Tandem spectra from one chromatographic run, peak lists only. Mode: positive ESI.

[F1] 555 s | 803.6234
{"ions": {"803.6195": 100, "801.5664": 15, "108.0839": 9, "186.1231": 8, "799.5534": 7, "115.0744": 6, "137.1093": 5, "799.8966": 5, "447.2796": 5, "802.0329": 5}}

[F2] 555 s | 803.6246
{"ions": {"803.6249": 100, "801.5409": 17, "801.6060": 16, "800.0426": 13, "800.5441": 9, "117.0892": 8, "307.2661": 8, "799.5688": 8, "309.2781": 7, "800.1756": 7}}

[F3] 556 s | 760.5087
{"ions": {"760.5104": 100, "757.0365": 54, "757.5170": 33, "175.1332": 29, "758.5765": 27, "309.2784": 25, "325.2750": 24, "311.2961": 23, "757.5975": 20, "758.5314": 19}}

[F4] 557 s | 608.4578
{"ions": {"608.4583": 100, "329.2265": 18, "117.0896": 17, "103.0723": 14, "233.1906": 13, "391.2115": 12, "606.4250": 12, "143.1062": 10, "301.1392": 10, "380.2047": 9}}

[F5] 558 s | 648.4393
{"ions": {"648.4407": 100, "175.1328": 19, "108.0844": 19, "117.0889": 15, "215.1440": 13, "139.0726": 12, "217.0890": 12, "235.1882": 11, "646.7779": 10, "151.0717": 10}}

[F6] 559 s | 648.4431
{"ions": {"648.4417": 100, "646.4473": 48, "117.0901": 40, "186.1242": 30, "644.9333": 18, "645.4193": 15, "645.9510": 15, "264.2603": 14, "157.1199": 13, "645.3358": 12}}

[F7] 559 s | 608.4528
{"ions": {"608.4552": 100, "329.2245": 21, "605.4190": 16, "605.5349": 12, "175.1298": 11, "195.0968": 8, "195.8087": 8, "269.1332": 8, "443.4194": 8, "117.0934": 7}}

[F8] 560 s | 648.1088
{"ions": {"648.1086": 100, "645.4681": 25, "644.9511": 20, "89.0591": 19, "646.4631": 19, "81.0302": 18, "272.1794": 17, "159.1187": 15, "307.2505": 14, "133.0932": 14}}

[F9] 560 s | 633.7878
{"ions": {"630.9681": 100, "630.4672": 93, "631.4717": 44, "631.9775": 13, "117.0882": 10, "166.1264": 8, "108.0840": 8, "196.1367": 5, "631.3682": 5, "562.3723": 5}}

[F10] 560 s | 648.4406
{"ions": {"648.4435": 100, "645.4487": 12, "645.9533": 10, "185.1159": 8, "641.1151": 8, "233.1711": 8, "247.8329": 7, "583.8821": 7, "645.4933": 7, "291.2206": 6}}

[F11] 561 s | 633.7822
{"ions": {"630.9700": 100, "630.4612": 79, "631.4733": 69, "108.0835": 13, "631.4302": 13, "117.0904": 12, "233.1763": 11, "631.9691": 11, "185.1130": 8, "631.2719": 7}}

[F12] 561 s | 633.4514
{"ions": {"630.4700": 100, "630.9680": 62, "631.4692": 38, "81.0291": 14, "175.1313": 11, "631.4234": 9, "117.0902": 6, "345.7321": 5, "631.3564": 5, "425.3229": 5}}

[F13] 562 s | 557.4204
{"ions": {"557.4130": 100, "555.2805": 27, "264.2708": 17, "536.5022": 13, "217.0939": 12, "172.9868": 9, "279.1565": 8, "537.5336": 8, "209.0789": 8, "237.1201": 8}}

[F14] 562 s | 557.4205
{"ions": {"557.4219": 100, "537.5023": 14, "264.2660": 12, "536.4985": 12, "265.2756": 11, "252.2637": 9, "536.4588": 9, "518.4888": 7, "554.2956": 6, "253.2742": 5}}

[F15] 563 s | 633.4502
{"ions": {"630.9701": 100, "630.4644": 100, "631.4740": 43, "117.0882": 26, "389.2409": 11, "175.1304": 11, "186.1220": 9, "253.8457": 9, "108.0825": 8, "87.0411": 8}}

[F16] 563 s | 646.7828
{"ions": {"117.0909": 100, "644.4427": 39, "297.1854": 38, "643.9355": 34, "643.4428": 33, "118.1009": 32, "445.3181": 32, "644.3120": 30, "300.1794": 29, "644.9814": 29}}

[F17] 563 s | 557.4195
{"ions": {"557.4181": 100, "264.2651": 10, "518.4934": 7, "536.4993": 7, "555.3663": 6, "203.0361": 5, "537.5085": 4, "555.4776": 4, "253.2672": 3, "265.2694": 3}}

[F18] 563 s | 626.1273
{"ions": {"623.0324": 100, "624.0326": 19, "622.0310": 13, "541.0104": 9, "540.0040": 3}}

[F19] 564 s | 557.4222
{"ions": {"557.4167": 100, "89.0569": 4, "175.1287": 4, "554.4543": 3, "506.3935": 3, "161.1230": 3, "337.0940": 3, "218.1226": 3, "293.1737": 3, "551.4612": 3}}

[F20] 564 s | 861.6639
{"ions": {"861.6696": 100, "858.5525": 12, "803.2268": 12, "859.6556": 11, "859.6042": 11, "860.0628": 9, "802.8828": 8, "858.0972": 7, "283.2609": 7, "190.9000": 6}}

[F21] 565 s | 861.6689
{"ions": {"861.6620": 100, "859.6476": 11, "857.5819": 9, "858.5927": 8, "309.2728": 7, "859.0741": 6, "244.1689": 6, "191.0310": 6, "781.5030": 6, "858.5475": 6}}

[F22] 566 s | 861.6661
{"ions": {"861.6666": 100, "177.1103": 9, "858.5857": 9, "859.5613": 8, "803.5710": 7, "803.2346": 7, "857.5453": 7, "117.0904": 6, "858.0884": 6, "179.1084": 6}}

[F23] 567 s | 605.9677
{"ions": {"141.1655": 100, "89.0596": 98, "603.9137": 89, "99.0936": 74, "147.0884": 72, "191.1333": 67, "603.3981": 65, "329.2119": 61, "603.4435": 61, "604.4373": 61}}

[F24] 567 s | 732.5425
{"ions": {"732.5429": 100, "728.9996": 37, "729.4966": 34, "730.5048": 28, "145.1199": 24, "729.9945": 20, "175.1338": 19, "730.0533": 18, "730.5778": 18, "729.5701": 17}}

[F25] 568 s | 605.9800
{"ions": {"81.0291": 100, "603.9194": 71, "603.4149": 69, "409.2600": 60, "117.9581": 57, "403.2330": 57, "603.3112": 57, "603.4783": 57, "273.1722": 55, "310.3127": 55}}

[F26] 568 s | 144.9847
{"ions": {"121.9650": 100, "131.9600": 49, "144.9816": 37, "133.9605": 4}}

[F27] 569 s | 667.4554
{"ions": {"667.4611": 100, "664.4610": 25, "175.1336": 24, "665.4476": 24, "665.9497": 17, "193.1382": 15, "313.7546": 13, "613.4630": 12, "292.2317": 12, "273.1710": 12}}

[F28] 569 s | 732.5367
{"ions": {"732.5377": 100, "728.9935": 23, "729.5325": 21, "730.6113": 17, "115.0755": 15, "479.3509": 14, "651.4252": 13, "347.0701": 11, "730.5627": 11, "640.4150": 11}}

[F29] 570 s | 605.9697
{"ions": {"87.0418": 100, "329.2318": 94, "143.1080": 54, "419.2458": 51, "108.0819": 50, "603.4443": 49, "117.0875": 47, "239.0347": 46, "595.9755": 46, "157.1009": 44}}

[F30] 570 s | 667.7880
{"ions": {"667.7881": 100, "665.4423": 31, "284.2299": 22, "175.1309": 15, "115.0794": 13, "99.1166": 12, "157.1016": 11, "341.3427": 11, "613.4149": 11, "664.4617": 10}}

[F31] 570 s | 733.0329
{"ions": {"733.0388": 100, "306.2431": 12, "730.9795": 12, "729.4923": 10, "322.2130": 9, "175.1364": 9, "292.3009": 9, "468.9691": 8, "288.2465": 8, "576.4088": 8}}

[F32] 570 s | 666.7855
{"ions": {"666.7819": 100, "117.0879": 20, "83.0843": 20, "663.4572": 18, "291.2079": 18, "175.1342": 17, "662.5551": 17, "451.0254": 16, "235.1622": 16, "217.1777": 15}}

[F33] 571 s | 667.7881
{"ions": {"667.7867": 100, "665.4658": 18, "175.1331": 18, "117.0885": 12, "300.2442": 9, "664.9367": 8, "282.6893": 8, "90.0635": 8, "666.0864": 8, "487.4305": 7}}

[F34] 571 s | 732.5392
{"ions": {"732.5405": 100, "730.4757": 17, "730.5616": 14, "283.2610": 13, "117.0905": 12, "729.5833": 12, "715.7637": 10, "728.9898": 9, "284.2687": 9, "729.4001": 9}}

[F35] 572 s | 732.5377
{"ions": {"732.5373": 100, "729.4324": 24, "730.0627": 14, "173.0950": 13, "293.2105": 13, "730.8319": 12, "277.2200": 12, "719.5140": 11, "117.0872": 10, "729.5847": 10}}

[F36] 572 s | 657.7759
{"ions": {"657.7739": 100, "654.4600": 88, "654.9638": 44, "117.0911": 34, "655.4611": 32, "215.1443": 29, "247.1547": 27, "186.1226": 27, "655.5151": 20, "467.3081": 19}}

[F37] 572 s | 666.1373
{"ions": {"663.4631": 100, "664.4754": 97, "633.8899": 50, "215.1219": 46, "613.4252": 40, "115.0730": 36, "666.1385": 36, "595.0609": 35, "383.1390": 34, "604.5291": 33}}

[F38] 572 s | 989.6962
{"ions": {"989.6900": 100, "283.2670": 16, "909.5920": 15, "987.2350": 13, "135.0078": 11, "930.4370": 11, "383.1789": 11, "916.6320": 11, "985.6582": 10, "900.9548": 10}}

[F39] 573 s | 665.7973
{"ions": {"663.4658": 100, "663.4289": 60, "302.7252": 51, "371.2423": 50, "495.2611": 50, "663.8785": 43, "175.1357": 40, "447.3318": 40, "547.3525": 40, "662.1847": 39}}

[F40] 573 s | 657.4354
{"ions": {"657.4383": 100, "175.1317": 37, "117.0910": 35, "655.4625": 35, "115.0729": 35, "654.4478": 32, "654.9534": 31, "186.1228": 28, "418.2989": 26, "215.1293": 18}}

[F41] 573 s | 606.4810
{"ions": {"457.4194": 100, "604.4540": 96, "329.2260": 78, "603.5004": 78, "604.5436": 73, "209.1014": 69, "597.9565": 69, "132.1154": 61, "81.0292": 59, "117.0811": 59}}

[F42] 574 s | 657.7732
{"ions": {"657.7718": 100, "654.9609": 53, "244.1665": 46, "654.4068": 41, "115.0773": 36, "496.3285": 36, "654.4530": 35, "186.1263": 34, "267.1739": 33, "389.2499": 31}}

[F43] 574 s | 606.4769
{"ions": {"589.2707": 100, "477.5491": 75, "329.2329": 73, "327.7672": 71, "459.2794": 65, "219.1645": 61, "479.4913": 61, "267.1921": 57, "563.3577": 57, "401.2823": 55}}

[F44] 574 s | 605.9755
{"ions": {"605.9714": 100, "341.3460": 84, "597.9669": 78, "267.1220": 75, "81.0691": 71, "81.0289": 69, "327.2737": 69, "603.4976": 67, "559.2180": 56, "408.2686": 48}}

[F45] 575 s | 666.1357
{"ions": {"663.4731": 100, "215.1455": 72, "117.0854": 69, "505.3265": 67, "302.2093": 61, "664.4576": 55, "663.9308": 54, "551.3352": 53, "306.2077": 51, "267.8540": 49}}

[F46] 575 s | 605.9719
{"ions": {"85.0998": 100, "81.0298": 97, "233.1752": 67, "342.3396": 62, "311.2413": 61, "341.3385": 59, "357.2490": 55, "283.2733": 52, "357.3016": 50, "267.1276": 48}}

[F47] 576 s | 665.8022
{"ions": {"663.4647": 100, "495.2587": 46, "662.4542": 37, "215.1457": 36, "175.1342": 34, "389.2491": 32, "665.7943": 31, "273.1922": 25, "286.9772": 25, "247.8289": 21}}

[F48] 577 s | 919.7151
{"ions": {"919.7065": 100, "916.5258": 13, "917.6729": 12, "816.0611": 10, "916.6036": 10, "916.6407": 9, "916.0858": 9, "876.0840": 9, "916.8701": 9, "237.9883": 8}}

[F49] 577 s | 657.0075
{"ions": {"175.1355": 100, "657.0099": 91, "653.4445": 87, "233.1781": 68, "313.2092": 55, "99.0773": 54, "244.1659": 51, "653.9662": 50, "653.3879": 49, "652.9611": 44}}

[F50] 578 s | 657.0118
{"ions": {"175.1330": 100, "81.0290": 83, "653.4498": 77, "654.4248": 77, "657.0130": 71, "117.0888": 65, "331.7295": 53, "654.0044": 52, "649.0244": 51, "87.0432": 45}}

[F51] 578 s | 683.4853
{"ions": {"681.4976": 100, "683.4763": 57, "680.4839": 20, "680.9903": 15, "165.0534": 10, "667.4546": 10, "295.1546": 10, "331.1945": 10, "680.8130": 10, "681.3008": 9}}

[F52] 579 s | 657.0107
{"ions": {"655.4116": 100, "331.2287": 95, "657.0181": 87, "653.9866": 82, "349.2843": 80, "227.2354": 78, "108.0839": 74, "247.8276": 74, "655.4823": 67, "524.3329": 66}}

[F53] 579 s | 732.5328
{"ions": {"732.5370": 100, "728.9977": 15, "730.8168": 10, "729.4921": 9, "569.4114": 5, "728.4762": 5, "667.4376": 5, "118.0908": 5, "730.0507": 5, "423.3307": 4}}

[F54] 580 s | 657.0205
{"ions": {"186.1241": 100, "175.1344": 67, "389.2574": 61, "233.1759": 56, "653.3926": 56, "273.1887": 52, "83.0847": 48, "657.0140": 48, "117.0915": 48, "648.5079": 46}}

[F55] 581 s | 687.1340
{"ions": {"683.9892": 100, "687.1428": 98, "685.4571": 57, "667.7870": 44, "684.4802": 42, "215.1476": 39, "683.4875": 37, "684.9662": 34, "247.0514": 25, "488.9924": 23}}

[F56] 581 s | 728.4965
{"ions": {"728.4995": 100, "137.1065": 54, "726.5092": 53, "726.8099": 50, "283.2633": 47, "209.1117": 41, "686.4807": 40, "726.0383": 39, "725.0044": 36, "678.1016": 34}}

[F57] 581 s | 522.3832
{"ions": {"522.3879": 100, "283.2563": 11, "356.1538": 10, "190.8963": 8, "496.3112": 8, "333.3608": 8, "519.5148": 7, "125.0189": 7, "269.1335": 7, "520.4409": 7}}

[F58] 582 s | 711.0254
{"ions": {"711.0262": 100, "709.4693": 61, "708.5076": 36, "283.2648": 35, "707.4835": 32, "334.2103": 20, "447.8753": 20, "173.0974": 19, "561.2878": 19, "708.4586": 19}}

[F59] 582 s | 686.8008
{"ions": {"686.7952": 100, "683.9968": 37, "683.4885": 36, "684.9778": 28, "659.4828": 26, "190.9038": 21, "302.2057": 20, "350.2352": 16, "670.3405": 16, "684.3757": 16}}

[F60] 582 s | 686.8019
{"ions": {"686.7980": 100, "683.4861": 53, "684.9711": 13, "684.4771": 12, "683.9828": 11, "684.1526": 11, "679.4597": 10, "678.9491": 9, "656.9116": 7, "307.1203": 7}}

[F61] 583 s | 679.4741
{"ions": {"676.7797": 100, "677.4517": 96, "677.1260": 72, "677.7889": 37, "79.0643": 32, "676.9544": 19, "677.8375": 16, "117.0896": 14, "475.3193": 14, "227.8089": 14}}

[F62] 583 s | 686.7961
{"ions": {"686.7994": 100, "683.9870": 26, "684.9735": 24, "684.4581": 21, "683.4769": 10, "117.0905": 9, "284.2682": 6, "682.9621": 6, "467.2980": 6, "133.0841": 5}}

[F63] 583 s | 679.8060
{"ions": {"677.1202": 100, "676.7832": 97, "677.4562": 69, "677.7954": 41, "678.1089": 24, "157.1233": 23, "503.3297": 23, "227.8140": 23, "496.8310": 20, "117.0900": 19}}

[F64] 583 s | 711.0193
{"ions": {"711.0234": 100, "313.1977": 24, "707.4896": 23, "341.3373": 20, "707.9782": 20, "708.4902": 18, "89.0569": 18, "431.8080": 17, "708.4290": 17, "448.9615": 15}}

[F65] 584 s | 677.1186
{"ions": {"677.1218": 100, "673.9785": 44, "81.0290": 29, "215.1473": 29, "675.4883": 27, "674.4993": 27, "673.4803": 27, "674.4380": 24, "305.8686": 20, "675.4157": 19}}

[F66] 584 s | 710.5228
{"ions": {"710.5212": 100, "708.4624": 11, "175.1328": 10, "708.5327": 9, "708.9844": 9, "706.9718": 9, "709.0162": 9, "293.1948": 8, "708.8262": 8, "706.7372": 8}}

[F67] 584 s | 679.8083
{"ions": {"676.7839": 100, "677.1188": 100, "677.4537": 64, "305.8715": 16, "676.4637": 15, "677.7631": 12, "612.4189": 11, "175.1517": 10, "389.2543": 10, "286.8615": 9}}

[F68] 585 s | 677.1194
{"ions": {"677.1193": 100, "674.4797": 27, "186.1235": 22, "389.2549": 17, "175.1160": 16, "675.4865": 16, "445.2757": 15, "675.4330": 14, "673.9758": 14, "243.1485": 13}}

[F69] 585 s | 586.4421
{"ions": {"586.4435": 100, "578.7802": 12, "118.0961": 12, "270.2224": 10, "394.2929": 10, "558.0084": 10, "123.0757": 9, "166.1327": 9, "233.1765": 8, "308.2854": 8}}

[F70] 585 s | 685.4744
{"ions": {"682.9953": 100, "683.4734": 98, "682.0231": 68, "173.0777": 44, "682.4985": 44, "117.0903": 39, "80.9469": 38, "343.1643": 36, "327.1403": 35, "305.2010": 35}}

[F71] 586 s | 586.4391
{"ions": {"586.4432": 100, "103.0742": 18, "175.1284": 9, "583.3741": 9, "87.0540": 9, "183.0645": 8, "497.8890": 8, "305.2484": 7, "582.3755": 7, "269.9450": 7}}

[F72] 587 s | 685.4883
{"ions": {"683.9716": 100, "682.9686": 94, "683.4865": 92, "190.9051": 75, "679.4606": 63, "283.2699": 61, "623.0823": 52, "449.6511": 49, "413.2039": 46, "503.3258": 46}}

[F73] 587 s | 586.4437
{"ions": {"586.4443": 100, "584.3893": 10, "583.3835": 8, "175.1365": 8, "584.4529": 7, "584.7214": 6, "80.9495": 6, "155.0853": 5, "295.1487": 5, "391.8905": 5}}

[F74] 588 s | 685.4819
{"ions": {"685.4752": 100, "217.1054": 80, "681.8157": 80, "682.0073": 80, "670.9645": 75, "678.0394": 69, "683.4670": 68, "683.0054": 65, "274.1892": 62, "679.4635": 62}}

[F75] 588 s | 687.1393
{"ions": {"687.1362": 100, "684.9678": 11, "685.4457": 9, "305.8718": 7, "684.4769": 7, "215.1442": 5, "684.5375": 4, "659.9830": 4, "683.9742": 4, "117.0880": 3}}

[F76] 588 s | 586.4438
{"ions": {"586.4462": 100, "558.0217": 12, "529.3847": 11, "549.9293": 6, "583.3032": 5, "583.8022": 5, "584.8840": 5, "165.0883": 5, "124.0853": 4, "584.2131": 4}}

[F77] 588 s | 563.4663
{"ions": {"237.1122": 100, "209.1146": 88, "507.3990": 57, "563.4666": 41, "293.1661": 31, "238.1136": 19, "397.1915": 18, "561.3915": 15, "561.2554": 13, "191.1095": 12}}

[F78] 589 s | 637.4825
{"ions": {"637.4763": 100, "117.0902": 12, "635.9324": 12, "429.3033": 7, "378.3168": 7, "467.0473": 6, "634.4608": 6, "136.8751": 6, "111.1154": 6, "303.1219": 6}}

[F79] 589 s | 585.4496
{"ions": {"585.4485": 100, "558.0084": 5, "529.3833": 3, "416.7816": 3, "583.2606": 3, "583.3778": 2, "583.3030": 2, "85.1065": 2, "530.3920": 2, "103.0734": 2}}

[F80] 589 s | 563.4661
{"ions": {"237.1116": 100, "209.1167": 85, "563.4680": 50, "282.2791": 29, "507.3994": 24, "293.1763": 21, "508.3924": 21, "310.3084": 18, "181.0538": 17, "238.1146": 17}}

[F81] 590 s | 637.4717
{"ions": {"637.4764": 100, "247.8308": 12, "635.4198": 12, "197.0829": 8, "79.0631": 8, "291.2119": 7, "175.1320": 7, "633.9427": 6, "616.0524": 6, "635.2751": 6}}

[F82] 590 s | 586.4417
{"ions": {"586.4426": 100, "101.0969": 4, "583.3842": 4, "137.0587": 3, "558.0107": 3, "173.1089": 2, "538.0188": 2, "181.0728": 2, "352.9288": 2, "583.2952": 2}}

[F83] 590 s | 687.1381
{"ions": {"687.1355": 100, "684.4629": 9, "247.8273": 8, "684.9611": 7, "117.0892": 7, "685.4415": 7, "685.1347": 6, "101.0961": 6, "628.4576": 5, "447.2925": 5}}

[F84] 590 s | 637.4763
{"ions": {"637.4745": 100, "635.4207": 8, "634.4685": 6, "571.0394": 6, "352.2046": 5, "365.1057": 5, "635.0776": 5, "509.3440": 5, "620.5361": 5, "101.0675": 5}}

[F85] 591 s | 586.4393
{"ions": {"586.4418": 100, "558.0175": 4, "583.2771": 3, "169.2016": 2, "557.4082": 2, "248.8690": 2, "584.7285": 2, "373.9563": 2, "552.4891": 2, "311.1832": 2}}

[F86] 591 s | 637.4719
{"ions": {"637.4749": 100, "635.0741": 9, "635.4250": 9, "258.0246": 7, "635.4847": 6, "391.2100": 6, "529.5182": 6, "633.6938": 6, "232.8644": 6, "595.0369": 6}}

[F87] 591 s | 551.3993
{"ions": {"551.4036": 100, "282.2791": 11, "223.0646": 10, "145.0490": 9, "321.1462": 9, "85.1054": 9, "433.1048": 9, "343.2574": 9, "549.3485": 9, "285.2711": 8}}

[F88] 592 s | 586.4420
{"ions": {"586.4410": 100, "355.3773": 3, "506.4830": 3, "277.0792": 3, "89.0577": 2, "190.8946": 2, "374.0000": 2, "211.1492": 2, "334.7913": 2, "349.9540": 2}}

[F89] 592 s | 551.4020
{"ions": {"551.4019": 100, "264.2770": 8, "223.0849": 8, "223.9651": 7, "546.5530": 6, "283.2883": 6, "548.5020": 5, "117.9587": 5, "513.2676": 5, "516.9128": 5}}

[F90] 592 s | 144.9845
{"ions": {"121.9648": 100, "131.9598": 54, "123.9623": 6, "103.9521": 4}}

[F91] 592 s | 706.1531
{"ions": {"706.1552": 100, "704.4880": 53, "702.9890": 52, "703.5147": 51, "702.5025": 45, "703.9792": 31, "703.4510": 25, "534.9613": 23, "703.7070": 22, "117.0943": 21}}

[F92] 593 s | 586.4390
{"ions": {"586.4415": 100, "558.0176": 3, "219.1606": 3, "355.3618": 2, "123.0418": 2, "197.0770": 2, "583.2999": 2, "237.1263": 2, "305.2505": 2, "428.1636": 2}}

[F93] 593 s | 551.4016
{"ions": {"551.4017": 100, "549.3362": 8, "240.9381": 7, "270.7267": 7, "277.1440": 6, "548.3297": 6, "525.9039": 6, "549.3854": 6, "201.9250": 6, "215.1473": 6}}

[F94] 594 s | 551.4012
{"ions": {"551.4016": 100, "123.0403": 4, "549.3041": 3, "197.0782": 3, "548.2883": 3, "381.2021": 3, "365.1540": 3, "285.2791": 3, "548.8528": 3, "165.0499": 2}}

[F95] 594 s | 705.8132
{"ions": {"705.8121": 100, "702.4884": 42, "703.4948": 32, "702.9722": 22, "117.0893": 17, "679.4500": 12, "97.1017": 11, "244.1675": 11, "155.1859": 11, "195.0960": 10}}

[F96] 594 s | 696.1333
{"ions": {"696.1290": 100, "694.4725": 17, "693.4526": 14, "313.2491": 14, "692.4997": 14, "190.9018": 14, "285.2418": 13, "693.4876": 13, "341.3430": 12, "382.9291": 12}}

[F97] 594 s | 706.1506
{"ions": {"706.1502": 100, "703.4995": 43, "702.4954": 18, "703.0009": 16, "704.4614": 14, "117.0905": 10, "267.1228": 9, "342.2708": 9, "679.4619": 9, "703.9805": 9}}

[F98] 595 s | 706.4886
{"ions": {"706.4847": 100, "704.4761": 26, "702.9924": 15, "670.9542": 14, "703.4822": 14, "704.3695": 12, "117.0928": 11, "702.4711": 11, "173.0342": 10, "703.9972": 10}}

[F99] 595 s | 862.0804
{"ions": {"862.0808": 100, "859.6083": 26, "310.2743": 23, "782.5175": 22, "309.2854": 17, "858.0595": 16, "860.5732": 16, "858.5590": 16, "781.0309": 13, "763.9149": 12}}

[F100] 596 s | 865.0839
{"ions": {"862.0729": 100, "865.0894": 55, "861.5768": 49, "862.5710": 47, "863.0777": 31, "783.5416": 24, "309.2754": 24, "863.5708": 16, "518.3391": 12, "783.0326": 12}}
